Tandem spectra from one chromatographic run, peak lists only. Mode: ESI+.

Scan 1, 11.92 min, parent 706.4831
200.956	1
226.953	1
621.429	1
686.797	2
687.140	3
687.465	2
687.805	1
706.483	100

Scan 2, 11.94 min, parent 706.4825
447.292	1
686.806	1
687.135	2
687.470	1
706.482	100

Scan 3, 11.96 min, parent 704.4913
158.966	81
216.925	58
226.953	100
409.263	41
438.287	39
496.325	78
525.351	48
679.467	47
686.802	86
687.137	68

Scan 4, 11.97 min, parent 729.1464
80.950	5
216.925	9
685.443	8
706.147	85
706.483	100
706.816	63
707.152	29
707.483	9
725.498	5
725.581	5

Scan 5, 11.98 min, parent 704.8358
90.978	71
216.922	74
226.951	93
389.254	68
409.270	77
438.287	62
467.304	68
496.331	100
686.808	73
701.161	58

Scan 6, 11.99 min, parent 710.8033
216.923	5
686.801	6
687.139	7
706.478	7
706.816	23
707.151	100
707.486	67
707.822	27
708.156	9
710.811	7

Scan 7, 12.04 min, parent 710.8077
706.482	7
706.820	21
707.151	100
707.485	80
707.818	42
708.156	13
708.497	5
710.804	9

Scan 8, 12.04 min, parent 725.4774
90.977	5
216.921	6
226.954	7
685.434	5
706.149	76
706.482	100
706.820	59
707.152	34
707.486	12
707.822	6

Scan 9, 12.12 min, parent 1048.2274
90.979	9
158.966	10
200.949	8
216.927	14
226.953	69
336.931	5
362.928	11
420.885	6
430.910	6
1048.229	100

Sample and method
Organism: Homo sapiens
Instrument: maXis
Preparation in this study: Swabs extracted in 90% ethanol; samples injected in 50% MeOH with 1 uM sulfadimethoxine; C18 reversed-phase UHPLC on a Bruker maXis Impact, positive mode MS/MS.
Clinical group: pregnant
Treatment: before probiotic supplement
Method: C18 RP-UHPLC, positive, Bruker maXis Impact
Material: rectal swab
Project: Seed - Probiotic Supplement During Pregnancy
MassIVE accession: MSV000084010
